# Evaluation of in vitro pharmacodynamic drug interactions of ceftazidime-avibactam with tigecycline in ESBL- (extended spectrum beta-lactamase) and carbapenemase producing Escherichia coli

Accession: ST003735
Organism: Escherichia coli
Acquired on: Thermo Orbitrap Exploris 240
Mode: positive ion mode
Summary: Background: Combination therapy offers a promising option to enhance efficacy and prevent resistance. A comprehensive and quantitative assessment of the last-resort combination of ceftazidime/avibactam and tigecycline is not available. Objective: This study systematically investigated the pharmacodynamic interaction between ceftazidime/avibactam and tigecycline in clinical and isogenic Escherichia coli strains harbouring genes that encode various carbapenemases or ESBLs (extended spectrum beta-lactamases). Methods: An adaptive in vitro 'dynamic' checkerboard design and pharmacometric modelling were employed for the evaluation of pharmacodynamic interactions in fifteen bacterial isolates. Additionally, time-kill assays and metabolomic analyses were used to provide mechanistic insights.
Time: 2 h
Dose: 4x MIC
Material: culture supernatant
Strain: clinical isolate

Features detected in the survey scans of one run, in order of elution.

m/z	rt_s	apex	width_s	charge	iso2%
148.0967	393	1.8e6	18	-	-
416.1791	393	1.3e6	7	1	-
241.1546	393	1.1e6	38	-	-
462.2324	393	9.9e5	9	-	-
432.1530	393	8.5e5	7	-	-
118.0679	393	7.9e5	11	-	-
315.2217	394	1.3e6	20	-	-
175.1077	394	6.3e5	12	-	-
331.1974	395	4.1e6	7	1	-
412.1827	395	2.1e6	6	1	-
455.2500	395	1.1e6	8	1	-
344.1452	395	1.1e6	7	-	-
369.1534	395	8.1e5	6	-	-
598.3189	395	6.7e5	9	1	-
448.2765	395	2.2e6	5	1	-
118.0829	395	2.0e6	8	-	-
245.1608	395	1.9e6	6	-	-
529.2614	395	1.5e6	5	-	-
353.1794	395	9.5e5	8	-	-
214.1550	395	9.2e5	14	-	-
529.2977	396	3.1e6	7	1	-
120.0904	396	1.8e6	12	-	-
118.1038	396	1.5e6	8	-	-
199.1077	396	1.1e6	14	-	-
460.2762	396	6.5e5	7	-	-
118.0886	397	4.4e6	6	-	-
403.2551	397	1.4e6	6	1	-
83.0491	397	1.3e6	6	-	-
435.2809	397	9.4e5	6	1	-
118.0909	397	7.8e5	10	-	-
286.1760	398	7.1e6	10	1	-
118.0833	398	4.1e6	8	-	-
326.1685	398	3.0e6	6	1	-
421.2656	398	2.7e6	7	1	-
342.1424	398	2.4e6	6	1	-
119.0831	398	1.7e6	9	-	-
518.3183	398	1.5e6	7	-	-
118.0818	398	1.5e6	7	-	-
118.0899	398	1.4e6	9	-	-
308.1579	398	1.1e6	7	-	-
324.1318	398	9.0e5	6	-	-
477.2915	398	8.3e5	6	-	-
516.3023	398	7.6e5	8	-	-
607.3657	398	6.8e5	4	-	-
433.2655	398	6.8e5	7	-	-
316.1865	399	8.1e6	28	1	-
300.2029	399	4.5e6	9	1	-
275.2076	399	3.2e6	53	-	-
401.1554	399	1.6e6	5	1	-
661.3759	399	1.2e6	5	1	-
338.1684	399	1.2e6	9	1	-
518.2342	399	8.0e5	6	-	-
401.2030	399	6.6e5	9	-	-
454.3024	399	6.6e5	10	-	-
359.1448	400	2.3e6	5	-	-
346.1971	400	1.4e6	7	1	-
380.1792	400	1.2e6	6	-	-
245.1495	400	1.2e6	10	-	-
313.1329	400	1.1e6	9	-	-
476.2242	400	1.1e6	5	-	-
643.3652	400	9.9e5	4	-	-
173.1284	400	8.7e5	29	-	-
354.1425	400	8.5e5	8	-	-
600.3345	400	7.7e5	12	1	-
396.1529	400	7.0e5	5	-	-
429.2706	401	1.9e6	5	-	-
156.0767	401	1.8e6	7	-	-
475.2219	401	1.2e6	5	-	-
383.2400	401	8.7e5	8	-	-
405.2245	401	6.6e5	5	-	-
340.1843	401	6.5e5	11	-	-
123.1029	402	5.3e6	13	-	-
318.2022	402	5.2e6	12	1	-
553.3339	402	2.4e6	21	1	-
178.0862	402	1.4e6	7	-	-
315.1813	402	7.9e5	5	-	-
705.3535	402	6.5e5	7	-	-
76.0941	403	2.9e6	13	-	-
228.4192	403	6.9e5	9	-	-
344.1451	404	5.0e6	5	1	-
459.2083	404	3.4e6	5	1	-
305.1129	404	1.7e6	5	-	-
366.1269	404	1.2e6	5	-	-
312.1665	404	1.1e6	8	-	-
198.1236	405	6.4e6	9	1	-
484.2873	405	3.7e6	7	1	-
683.3714	405	8.9e5	11	1	-
483.1696	405	8.6e5	6	-	-
181.0971	406	1.8e6	10	-	-
350.1707	407	1.2e6	10	1	-
196.0603	407	6.0e5	7	-	-
292.1655	408	5.9e6	8	1	-
260.1604	408	4.9e6	6	1	-
535.2275	408	1.1e6	14	-	-
282.1422	408	9.2e5	7	-	-
131.0814	408	7.9e5	9	-	-
298.1163	408	6.1e5	5	-	-
200.1142	409	2.2e6	7	-	-
516.2183	409	1.7e6	5	-	-
171.1128	409	1.2e6	8	-	-
274.1761	410	7.5e6	6	1	-
461.2605	410	5.4e6	7	1	-
228.1455	410	5.1e6	7	1	-
330.2022	410	3.9e6	7	1	-
519.2534	410	2.6e6	14	1	-
199.1442	410	1.3e6	6	-	-
376.1899	410	1.2e6	7	-	-
74.0784	410	1.1e6	13	-	-
401.1556	410	1.1e6	5	-	-
651.3706	410	8.2e5	7	-	-
339.1663	410	8.0e5	8	-	-
483.2424	410	6.9e5	6	-	-
142.0861	410	6.7e5	17	-	-
508.2485	410	6.6e5	27	-	-
121.0872	410	8.2e6	16	-	-
116.0760	410	2.9e6	6	-	-
116.0628	410	2.2e6	8	-	-
116.1037	410	1.7e6	12	-	-
633.3813	410	1.0e6	6	-	-
570.3243	410	7.2e5	7	-	-
568.3087	410	6.7e5	8	-	-
413.2030	410	6.3e5	10	-	-
296.1581	410	6.1e5	5	-	-
116.0534	411	5.0e6	7	-	-
417.2342	411	1.2e6	7	-	-
412.1898	411	1.1e6	7	-	-
381.1532	411	9.4e5	8	-	-
68.0494	411	8.2e5	12	-	-
440.2138	411	8.0e5	12	-	-
70.0569	411	7.8e5	9	-	-
724.3845	411	7.6e5	5	-	-
117.0675	412	5.6e6	16	-	-
286.2124	412	5.4e6	7	1	-
365.1793	412	2.0e6	8	-	-
182.0811	412	9.1e5	10	-	-
424.2077	413	7.4e6	6	1	-
640.3546	413	6.3e6	6	1	-
741.3999	413	4.9e6	5	1	-
213.1597	413	4.3e6	6	-	-
398.1688	413	4.3e6	6	1	-
475.2761	413	3.8e6	6	1	-
702.4026	413	3.8e6	6	1	-
572.3285	413	2.5e6	7	1	-
185.1648	413	1.7e6	6	-	-
645.4175	413	1.3e6	5	-	-
361.2099	413	1.2e6	6	-	-
783.4126	413	1.0e6	4	-	-
71.0621	413	8.8e5	14	-	-
86.0949	413	8.3e5	10	-	-
561.2916	413	6.5e5	6	-	-
592.3544	413	6.3e5	7	-	-
677.3498	414	1.4e6	5	-	-
517.2976	414	1.2e6	5	-	-
247.1289	414	1.1e6	5	-	-
746.4284	414	8.7e5	7	-	-
348.1587	414	7.3e5	7	-	-
148.0603	414	6.9e5	7	-	-
717.4021	415	8.1e6	4	1	-
318.1447	415	7.1e6	9	1	-
116.0537	415	4.3e6	6	-	-
458.1922	415	4.2e6	5	1	-
116.0771	415	1.9e6	14	-	-
228.4168	415	1.3e6	14	-	-
555.3133	415	6.8e5	12	-	-
116.0878	416	4.8e6	11	-	-
143.1178	416	2.4e6	13	-	-
700.3865	416	1.6e6	7	-	-
312.1665	416	1.3e6	7	-	-
739.3844	416	1.2e6	4	-	-
400.2551	416	9.6e5	7	-	-
380.1791	417	5.4e6	5	1	-
715.3864	417	5.1e6	5	1	-
346.1972	417	3.4e6	6	-	-
396.1528	417	1.8e6	4	-	-
271.1288	417	1.8e6	6	-	-
570.3126	417	1.6e6	5	-	-
744.4126	417	1.4e6	5	1	-
399.2350	417	1.3e6	7	-	-
515.2822	417	1.2e6	5	-	-
359.1940	417	7.5e5	5	-	-
211.1056	417	6.3e5	9	-	-
116.0732	418	7.1e6	11	-	-
116.0544	418	2.8e6	6	-	-
503.2710	418	9.1e5	5	-	-
272.1604	419	8.1e6	6	1	-
195.0876	419	2.4e6	12	-	-
240.1342	419	2.3e6	8	-	-
116.0736	420	3.5e6	4	-	-
366.1771	420	2.6e6	6	1	-
116.0883	420	2.1e6	5	-	-
442.1971	420	1.6e6	6	-	-
451.2186	420	1.2e6	6	1	-
513.2375	420	1.1e6	6	-	-
275.1236	421	2.3e6	5	-	-
237.0869	422	7.2e6	10	1	-
495.2446	423	2.1e6	5	1	-
431.2499	423	1.0e6	12	-	-
177.1022	423	6.7e5	6	-	-
279.1373	423	7.9e6	7	1	3
400.2190	423	2.1e6	8	1	77
